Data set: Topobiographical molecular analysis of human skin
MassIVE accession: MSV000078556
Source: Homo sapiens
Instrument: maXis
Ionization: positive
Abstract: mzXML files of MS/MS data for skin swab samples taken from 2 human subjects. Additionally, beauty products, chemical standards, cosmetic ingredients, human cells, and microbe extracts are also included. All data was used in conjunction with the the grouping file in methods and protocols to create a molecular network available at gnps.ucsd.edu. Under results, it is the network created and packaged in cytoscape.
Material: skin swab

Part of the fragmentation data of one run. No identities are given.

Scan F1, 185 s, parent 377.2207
125.0953	167
133.0856	130
171.1008	999
172.1019	223
179.0726	72
189.1114	892
190.1148	135
217.1038	70
248.1381	239
375.1918	93

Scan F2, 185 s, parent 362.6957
133.0848	186
163.0717	104
177.1090	119
188.1024	128
210.1156	129
351.2006	210
351.7002	654
352.2002	272
360.2047	159
362.6913	999

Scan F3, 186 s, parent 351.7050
133.0846	999
144.0757	526
166.0889	762
177.1114	425
188.1022	918
210.1138	935
232.1296	447
254.1410	440
340.7092	961
341.2101	402

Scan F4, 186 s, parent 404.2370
99.0437	84
133.0852	126
241.1346	73
274.1404	66
393.2101	999
393.7117	484
394.2121	244
401.1911	74
401.7184	144
402.2249	120

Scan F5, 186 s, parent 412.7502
133.0839	189
177.1120	193
219.1259	200
285.1575	227
404.2344	999
404.7348	260
409.6824	197
410.6803	219
411.1830	182
412.7444	631

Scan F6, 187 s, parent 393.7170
133.0841	507
230.1128	315
252.1267	381
274.1381	444
296.1509	302
382.2191	695
382.7193	999
383.2223	441
390.7317	247
391.2318	296

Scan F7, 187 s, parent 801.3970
98.9706	51
134.1026	57
181.0395	53
401.1963	53
430.1382	63
597.6697	53
640.0298	51
660.1539	59
755.1732	59
801.3865	999

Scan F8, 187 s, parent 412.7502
133.0819	327
210.1481	403
252.1245	442
401.7047	519
404.2263	999
405.2213	336
410.1824	615
410.2206	346
410.6874	394
411.1949	394

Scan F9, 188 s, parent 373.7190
133.0847	840
144.0756	353
166.0885	413
177.1109	364
188.1026	780
210.1156	611
232.1280	691
254.1412	454
362.7228	999
363.2251	396

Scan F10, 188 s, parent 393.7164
133.0836	710
252.1265	623
274.1392	623
296.1509	486
382.2154	753
382.7202	797
383.2247	677
390.7312	464
392.1903	857
393.7115	999

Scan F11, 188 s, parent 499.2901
474.2463	145
476.7304	165
479.7827	182
487.7870	385
488.2913	182
490.2661	999
490.7754	476
491.2712	213
491.7760	209
496.3073	186

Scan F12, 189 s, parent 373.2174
133.0854	528
177.1110	525
210.1153	256
221.1370	269
232.1289	230
362.2214	999
362.7237	639
370.7347	305
371.2342	236
373.2120	789

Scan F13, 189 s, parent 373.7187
133.0847	908
166.0890	623
177.1108	491
188.1025	852
210.1151	808
232.1276	748
254.1398	641
362.7224	999
363.2240	635
373.7135	780

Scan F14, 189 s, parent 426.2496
133.0850	274
177.1109	296
241.1333	202
285.1602	257
307.1775	204
415.2226	999
415.7225	409
416.2242	246
423.7336	359
424.2359	409

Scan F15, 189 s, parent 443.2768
133.0841	217
177.1111	156
426.2464	269
434.7593	914
435.2555	373
435.7557	137
437.2336	999
437.7360	324
438.2402	144
443.2746	489

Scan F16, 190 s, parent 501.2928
133.0852	115
239.1493	97
287.1467	71
479.2741	70
490.2680	112
490.7720	93
498.2494	71
498.7519	72
499.2859	72
501.2893	999

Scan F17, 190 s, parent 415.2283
133.0854	200
177.1116	93
274.1390	116
296.1526	115
404.2316	446
404.7333	339
405.2357	115
412.7453	254
413.2463	245
415.2229	999

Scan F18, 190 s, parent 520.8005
393.2080	129
501.2853	161
509.8035	534
510.3072	261
510.7997	164
512.2787	999
512.7799	586
513.2834	246
518.3154	344
520.7963	816

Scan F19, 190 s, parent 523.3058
133.0840	216
393.2046	139
512.2809	999
512.7837	531
513.2858	224
513.7858	166
520.2614	636
520.7897	905
521.2982	419
521.7910	200

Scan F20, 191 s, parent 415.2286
133.0857	578
177.1129	253
296.1528	230
307.1749	193
391.1922	235
404.2325	999
404.7330	635
405.2342	316
412.7457	414
413.2426	465

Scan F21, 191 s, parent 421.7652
133.0844	87
349.1844	69
393.2107	64
404.2314	346
404.7334	173
412.7454	663
413.2433	268
413.7495	95
415.2226	999
415.7250	477

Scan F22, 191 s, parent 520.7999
133.0854	181
501.2912	140
502.2925	138
509.7997	292
510.3029	367
512.2790	999
512.7835	425
513.2823	200
518.3181	163
520.7940	465

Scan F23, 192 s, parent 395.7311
133.0846	999
177.1108	568
188.1022	463
210.1142	661
232.1284	457
254.1402	554
384.2332	812
384.7350	747
393.2489	492
395.7259	947

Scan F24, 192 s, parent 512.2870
111.0421	129
133.0866	163
151.0353	122
349.1882	177
393.2145	133
501.2917	425
501.7879	296
509.8025	523
510.3021	343
512.2817	999

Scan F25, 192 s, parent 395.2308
133.0852	458
177.1117	393
188.1019	278
210.1149	301
221.1375	302
384.2343	795
384.7352	486
392.7474	463
393.2478	268
395.2258	999

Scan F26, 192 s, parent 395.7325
133.0846	999
166.0884	448
177.1102	636
188.1016	562
210.1153	678
232.1271	514
254.1404	501
384.2347	708
384.7371	870
395.7282	560

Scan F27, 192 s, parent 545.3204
133.0841	132
217.1035	145
520.2636	106
534.2953	999
534.7948	742
535.3000	188
542.2751	340
542.8047	769
543.3048	440
543.8083	238

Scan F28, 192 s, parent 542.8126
523.3022	231
523.8060	142
531.8170	444
532.3179	357
534.2936	693
534.7930	443
535.2974	150
540.3264	264
540.8322	240
542.8051	999

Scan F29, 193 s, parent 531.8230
133.0848	237
239.1492	146
283.1740	94
349.1797	158
393.2108	137
523.3031	999
523.8049	435
524.3097	266
524.7961	148
531.8162	943

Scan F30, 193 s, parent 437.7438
133.0850	682
274.1371	298
296.1524	357
426.2452	647
426.7480	474
427.2481	293
434.7582	380
435.2606	473
435.7618	286
437.7388	999

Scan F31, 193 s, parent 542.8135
133.0836	244
523.8050	216
531.8150	696
532.3203	419
534.2938	999
534.7971	866
535.2979	279
540.3303	340
540.8315	327
542.8065	885

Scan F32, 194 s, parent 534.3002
305.1537	101
349.1826	96
393.2079	126
437.2351	169
481.2658	115
523.3034	479
523.8064	287
531.8163	639
532.3185	500
534.2950	999

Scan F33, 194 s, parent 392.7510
133.0856	517
177.1129	788
188.1022	415
199.1241	462
221.1378	557
222.1394	476
252.1664	353
384.2353	972
384.7361	904
392.7483	999

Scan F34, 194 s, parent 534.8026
133.0841	294
177.1127	412
261.1302	223
437.2318	212
523.3047	485
523.8076	517
531.8131	999
532.3182	683
532.8255	248
534.7972	889

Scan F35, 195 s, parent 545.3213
133.0850	151
181.0488	284
337.1014	67
343.1017	170
527.1757	69
534.2919	128
534.7962	62
542.8040	130
543.3045	76
545.3158	999

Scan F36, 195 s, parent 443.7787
133.0840	34
233.0777	999
234.0805	155
426.2454	101
426.7448	53
434.7595	168
435.2596	81
437.2368	260
437.7406	88
438.2380	34

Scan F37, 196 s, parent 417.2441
133.0849	793
177.1106	452
188.1023	370
221.1393	529
243.1503	337
406.2469	977
406.7493	479
414.7616	705
415.2605	568
417.2396	999

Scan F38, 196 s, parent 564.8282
133.0845	208
545.3137	270
553.8311	655
554.3309	454
554.8339	201
556.3073	999
556.8069	752
557.3096	368
562.3423	522
562.8430	458

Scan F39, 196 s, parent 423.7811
133.0858	215
177.1143	145
210.1136	92
211.0961	118
406.2481	291
406.7495	146
414.7611	742
415.2621	303
417.2383	999
417.7400	474

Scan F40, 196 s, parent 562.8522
133.0845	176
177.1091	135
393.2090	218
545.3182	168
553.8298	847
554.3314	322
554.8294	165
556.3066	999
556.8091	383
557.3115	170

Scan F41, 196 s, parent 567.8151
133.0847	272
243.1214	127
393.2099	120
437.2329	211
556.3085	784
556.8104	696
557.3122	237
564.8177	868
565.3212	999
565.8208	409

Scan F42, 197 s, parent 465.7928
133.0846	105
435.2217	62
448.2574	244
448.7588	90
456.7722	816
457.2726	420
457.7764	161
459.2494	999
459.7509	466
460.2509	105

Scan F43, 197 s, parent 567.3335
133.0844	117
177.1088	53
556.3082	152
556.8120	117
557.3149	54
564.2911	82
564.8157	227
565.3237	120
565.8267	70
567.3286	999

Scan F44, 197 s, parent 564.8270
111.0438	155
133.0856	370
545.3156	201
553.8293	307
554.3307	236
556.3091	405
556.8083	208
562.3407	277
562.8430	203
564.8206	999

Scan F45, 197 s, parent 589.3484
133.0845	288
393.2099	114
437.2371	112
578.3204	769
578.8216	458
579.3243	143
586.3034	352
586.8334	999
587.3350	879
587.8359	229

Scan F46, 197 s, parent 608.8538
133.0862	208
437.2341	131
597.8530	298
598.3561	258
598.8593	142
600.3334	263
600.8354	171
606.3688	391
606.8680	339
608.8453	999

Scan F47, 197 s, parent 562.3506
331.1768	206
393.2101	342
437.2333	238
481.2610	224
553.8311	761
554.3275	695
554.8324	195
556.3053	876
556.8088	516
562.3422	999

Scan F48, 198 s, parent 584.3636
133.0845	194
305.1531	135
393.2089	192
575.8425	764
576.3440	547
576.8442	171
578.3203	760
578.8219	426
579.3228	164
584.3569	999

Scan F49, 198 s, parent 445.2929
133.0846	309
177.1111	105
428.2597	230
428.7616	117
436.7735	964
437.2343	113
437.2746	424
439.2525	999
439.7535	258
445.2881	426

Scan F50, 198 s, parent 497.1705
108.0187	80
133.0844	163
151.0379	999
152.0399	182
153.0524	115
169.0481	237
170.0564	81
185.0788	312
295.0806	129
313.0896	234

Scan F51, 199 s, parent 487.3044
133.0854	158
437.2375	94
470.2706	217
478.7839	963
479.2851	581
479.7862	159
481.2628	919
481.7643	445
482.2659	118
487.2974	999

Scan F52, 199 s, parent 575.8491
133.0847	109
393.2047	71
437.2345	57
481.2567	50
525.2870	65
567.3294	240
567.8309	143
568.3323	76
574.3120	50
575.8422	999

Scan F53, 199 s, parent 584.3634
133.0858	353
393.2083	205
481.2574	211
567.3255	229
567.8295	170
575.8438	643
576.3439	311
578.3196	769
578.8226	354
584.3564	999

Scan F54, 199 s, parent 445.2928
428.2607	316
434.7566	196
436.7737	999
437.2353	258
437.2755	505
437.7418	275
437.7731	192
439.2512	583
439.7500	330
445.2879	371

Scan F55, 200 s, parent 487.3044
99.0422	143
133.0852	157
318.1646	118
470.2670	232
478.7839	999
479.2832	593
479.7885	224
481.2631	504
481.7636	271
482.2639	133

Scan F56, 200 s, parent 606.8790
133.0842	357
393.2066	201
437.2354	253
597.8558	999
598.3560	648
598.8607	202
600.3333	801
600.8343	488
601.3365	194
606.8708	866

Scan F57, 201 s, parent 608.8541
133.0844	201
393.2054	115
437.2338	129
597.8565	352
598.3573	227
600.3328	309
600.8337	175
606.3701	485
606.8718	434
608.8453	999

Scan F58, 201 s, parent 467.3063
133.0836	160
450.2744	245
457.2717	94
458.7870	999
459.2520	94
459.2859	357
459.7910	160
461.2667	510
461.7672	392
467.2995	595

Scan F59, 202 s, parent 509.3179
133.0835	106
492.2796	59
492.7876	65
500.7986	591
501.2997	253
501.8010	162
503.2748	394
503.7753	184
504.2788	71
509.3122	999

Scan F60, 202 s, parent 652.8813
133.0844	227
177.1122	98
327.1992	83
641.8853	167
642.3834	137
644.3616	163
644.8618	92
650.3943	449
650.8962	343
652.8724	999

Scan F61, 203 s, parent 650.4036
133.0846	175
349.1806	96
393.2050	101
437.2343	118
641.8840	328
642.3814	198
642.8820	118
644.3577	291
644.8606	188
650.3940	999

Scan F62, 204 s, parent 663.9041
133.0844	171
177.1094	68
481.2630	70
655.3812	81
655.8837	110
656.3848	77
660.3271	82
660.8450	109
661.3572	60
663.8948	999

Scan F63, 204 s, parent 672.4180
133.0854	301
305.1541	110
393.2129	97
437.2378	128
481.2615	148
663.8946	303
664.3981	126
664.9004	144
666.3725	170
672.4084	999

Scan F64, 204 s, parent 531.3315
133.0864	88
177.1098	53
435.2195	58
522.8101	502
523.3091	260
523.8110	79
525.2863	307
525.7906	118
526.2871	83
531.3243	999

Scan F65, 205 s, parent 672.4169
133.0848	236
199.0942	84
437.2339	94
481.2625	88
663.8942	268
664.3951	185
664.8920	84
666.3721	212
666.8685	131
672.4092	999

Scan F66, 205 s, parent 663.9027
133.0844	146
481.2642	45
655.3759	113
655.8804	116
656.3839	48
660.8492	83
661.3610	42
661.8745	39
662.3685	42
663.8937	999

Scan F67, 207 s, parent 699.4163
133.0848	203
177.1127	105
393.2067	106
437.2370	107
688.3868	203
688.8885	122
696.3714	243
696.8973	999
697.3982	774
697.8994	362

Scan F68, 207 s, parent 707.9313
133.0845	231
177.1102	92
181.0480	119
343.1005	82
349.1828	54
677.3621	76
699.4073	62
704.8801	97
705.3781	63
707.9221	999

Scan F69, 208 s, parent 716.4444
133.0851	326
177.1107	122
243.1202	93
349.1813	87
393.2086	91
481.2618	141
707.9210	161
708.4217	99
714.4167	75
716.4354	999

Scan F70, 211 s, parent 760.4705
133.0847	321
177.1117	139
239.1476	67
287.1447	82
481.2603	92
525.2859	73
569.3132	95
751.9420	86
752.4488	95
760.4636	999

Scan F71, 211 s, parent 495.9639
133.0849	845
177.1113	613
221.1371	331
371.2255	350
481.2779	289
486.9593	347
487.2923	339
488.9452	525
494.2801	482
495.9566	999

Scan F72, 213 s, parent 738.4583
133.0853	321
177.1105	117
393.2074	107
437.2379	105
481.2614	152
525.2877	155
569.3130	106
729.9321	128
730.4392	120
738.4487	999

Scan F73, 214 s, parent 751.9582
111.0417	37
131.0694	38
133.0848	197
177.1105	87
437.2375	63
481.2621	61
525.2836	50
613.3334	45
743.4380	43
751.9482	999

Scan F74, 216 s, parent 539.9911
133.0853	999
177.1116	645
221.1368	430
239.1476	451
283.1734	390
371.2264	379
532.6351	450
536.6605	417
536.9925	417
538.3090	455

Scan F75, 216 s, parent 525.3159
133.0851	999
177.1115	299
221.1369	219
239.1489	215
327.2014	251
415.2538	190
459.2777	237
517.9617	276
518.2975	231
523.6328	297

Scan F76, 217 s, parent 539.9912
133.0846	709
177.1115	312
525.2918	299
530.9832	355
531.3159	286
532.6392	559
532.9667	417
536.6609	506
536.9950	446
538.3094	999

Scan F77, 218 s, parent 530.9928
133.0840	974
177.1116	449
239.1491	436
283.1746	402
523.6323	576
523.9739	411
525.3027	999
525.6357	876
525.9700	601
529.3101	402

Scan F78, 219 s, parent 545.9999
133.0848	626
177.1109	431
437.2323	216
481.2629	253
538.3132	315
539.9860	697
540.3152	448
540.6477	287
544.3210	241
545.9933	999

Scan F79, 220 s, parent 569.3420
133.0847	462
177.1110	215
327.2006	109
481.2597	115
525.2889	121
566.0110	243
566.3450	306
566.6783	121
567.6599	336
569.3349	999

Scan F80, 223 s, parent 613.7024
111.0424	208
133.0844	801
177.1119	264
371.2235	219
604.6835	269
610.3674	522
610.6989	261
611.6878	553
612.0201	553
613.6979	999

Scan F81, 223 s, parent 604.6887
133.0853	248
525.2875	378
569.3113	273
597.0121	347
597.3477	388
598.6706	301
599.0012	331
602.6885	999
603.0256	617
604.6804	615

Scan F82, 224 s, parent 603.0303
133.0858	999
481.2607	508
596.0285	337
598.6783	301
599.0114	360
599.3555	419
599.6888	455
601.0413	400
601.3641	331
603.0228	557

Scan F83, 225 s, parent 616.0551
111.0441	143
133.0851	464
283.1747	141
327.1990	136
525.2865	174
612.0222	148
613.3610	984
613.6974	999
614.0273	481
614.3621	141

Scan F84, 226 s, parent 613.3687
133.0847	999
177.1106	600
371.2277	307
503.3026	327
610.0371	511
610.1066	323
610.3674	519
611.3220	346
611.3574	338
611.6884	607

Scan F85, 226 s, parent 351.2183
97.1006	225
103.0770	225
147.1175	225
150.0303	245
155.0690	274
282.0749	264
326.0827	235
333.2044	245
349.1621	460
349.1953	999

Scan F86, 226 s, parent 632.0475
133.0841	707
177.1111	420
437.2371	495
481.2576	599
525.2871	415
626.3651	747
628.3672	999
628.7045	628
629.0383	766
630.3885	806

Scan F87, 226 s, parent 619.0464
133.0849	731
177.1114	999
305.1535	865
437.2330	633
481.2661	743
613.3487	804
613.6930	743
614.0206	585
616.3645	804
617.3430	913

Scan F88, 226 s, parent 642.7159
133.0848	570
177.1113	547
526.2921	267
569.3211	335
639.3831	438
639.7209	402
640.0552	565
640.7281	339
641.0311	932
642.7102	999

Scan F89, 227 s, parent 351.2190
93.0703	320
103.0527	346
103.0709	360
124.0796	386
211.1544	399
222.1309	293
233.1539	320
307.0919	306
308.2672	346
349.1948	999

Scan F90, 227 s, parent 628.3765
133.0859	310
177.0540	256
177.1126	211
195.1197	159
209.0803	450
210.0827	142
569.3138	145
626.1145	176
626.3588	245
628.3690	999

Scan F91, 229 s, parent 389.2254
93.0684	80
107.0486	83
139.0500	80
141.1270	83
149.0215	139
159.1158	96
195.1135	999
354.1932	83
374.2095	83
387.1980	113

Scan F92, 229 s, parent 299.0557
109.0751	62
158.9744	105
178.0332	64
200.9841	82
202.9842	96
257.2466	230
258.2554	69
269.0826	79
297.0536	999
299.0528	765

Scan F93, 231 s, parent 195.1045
105.0324	999
106.0355	198
123.0427	228
124.0451	81
135.1162	89
137.0369	122
139.0492	83
143.0703	92
169.0623	75
177.0977	92

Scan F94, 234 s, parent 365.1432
125.0960	619
151.1111	519
169.0778	519
183.0461	459
193.0454	459
199.1732	519
231.1093	599
244.1021	480
306.1138	500
363.2144	999

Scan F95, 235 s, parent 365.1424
124.0508	583
167.0698	555
219.1129	666
247.0713	666
249.0754	555
267.1060	583
301.0666	555
308.1904	611
363.1790	999
363.2222	944

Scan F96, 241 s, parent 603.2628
105.0707	90
157.0659	68
178.1169	90
243.1525	71
261.1082	192
365.1334	999
366.1365	266
415.2668	90
525.2755	71
599.5765	71

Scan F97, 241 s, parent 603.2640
131.0650	67
135.0784	67
261.1062	136
326.1871	77
365.1353	999
366.1344	170
367.1348	77
437.9297	75
461.7823	67
557.0184	75

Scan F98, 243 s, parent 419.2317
213.1106	300
227.1266	294
231.1202	423
232.1240	105
245.1368	999
246.1433	174
286.1266	84
383.2038	261
401.2138	462
402.2249	99

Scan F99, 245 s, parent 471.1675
133.0846	260
170.9727	250
229.0043	229
233.0769	271
239.0251	229
261.1084	999
296.2733	250
329.0980	260
335.1524	250
469.2295	291

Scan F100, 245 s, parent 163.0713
105.0324	999
106.0359	96
163.0731	746

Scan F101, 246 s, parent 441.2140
107.0855	71
146.0919	65
175.1311	84
227.1129	63
245.1313	63
324.1611	63
331.2295	65
403.2205	84
423.2552	65
441.2092	999

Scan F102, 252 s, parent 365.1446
118.0598	324
141.0939	394
166.0896	324
238.2205	366
289.0968	394
293.2229	422
327.2181	394
346.2162	422
363.1706	999
363.2129	464

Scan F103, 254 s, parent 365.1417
121.0335	480
141.1104	420
163.1105	420
166.0937	420
198.9993	460
237.0590	420
248.1006	420
293.2099	460
363.1747	679
363.2014	999

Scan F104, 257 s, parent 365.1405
106.0389	488
121.0352	511
146.0968	534
153.0210	674
191.0672	581
209.1148	813
229.1490	534
290.1153	557
326.1654	557
363.1876	999

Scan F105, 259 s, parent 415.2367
120.0905	53
125.0926	93
171.0990	193
189.1119	123
227.1283	441
254.0881	81
379.2491	83
397.2207	170
398.2185	85
415.2333	999

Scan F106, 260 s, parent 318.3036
106.0410	84
115.0869	100
127.1098	92
149.0607	119
153.1235	77
159.0631	77
211.1986	80
228.9955	77
286.1937	84
318.2995	999

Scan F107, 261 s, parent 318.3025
107.0424	65
109.0636	89
137.1357	60
149.0600	85
150.0607	92
278.1150	65
299.1940	72
300.1719	67
303.1866	69
318.2982	999

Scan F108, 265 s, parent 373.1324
153.0168	586
154.0179	723
242.0578	620
268.0739	620
299.0530	810
315.0871	999
327.0523	586
328.0556	568
343.0790	706
357.0913	775

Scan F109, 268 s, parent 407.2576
109.0988	581
111.0428	627
121.0371	999
139.0538	650
209.1233	604
217.1395	930
372.2427	674
373.2454	813
405.2263	790
405.2635	744

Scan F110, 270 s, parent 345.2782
105.0328	50
163.0737	150
171.1046	33
226.2151	999
227.2180	197
247.1212	32

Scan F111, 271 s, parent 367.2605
179.1132	89
189.0907	116
191.1055	89
243.1044	105
245.0690	85
257.1854	93
259.2588	97
365.1339	999
365.1953	93
367.2558	705

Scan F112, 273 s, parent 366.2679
139.1241	606
159.1182	606
202.0031	606
205.0407	666
228.0427	818
243.0998	575
293.1982	666
333.1646	575
348.2491	999

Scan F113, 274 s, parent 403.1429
226.2138	115
296.0702	87
299.0863	76
301.0710	70
315.0469	91
327.0750	76
329.0681	111
330.0674	124
345.0955	91
403.1375	999

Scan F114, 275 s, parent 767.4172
240.2300	357
241.2325	155
307.2715	79
343.2926	200
344.2946	123
365.2760	999
366.2773	357
399.2560	63
437.2509	69
765.5723	78

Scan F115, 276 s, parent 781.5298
102.0680	116
240.2294	608
241.2352	201
307.2717	201
343.2904	182
365.2739	999
366.2755	151
513.7649	108
685.2283	101
685.5822	139

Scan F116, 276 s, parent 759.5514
126.0481	107
240.2306	872
241.2322	150
307.2693	107
343.2936	999
344.2963	190
365.2760	279
406.9075	81
472.4808	81
738.4168	89

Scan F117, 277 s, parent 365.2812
126.0522	44
234.1839	24
240.2310	156
262.2055	43
263.2090	23
307.2694	90
308.2669	24
349.2580	38
362.7724	31
365.2768	999

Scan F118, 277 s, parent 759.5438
117.0250	130
121.1012	106
240.2301	999
262.2186	102
277.0782	102
343.2925	833
344.2901	130
365.2742	333
399.2597	134
462.2600	235
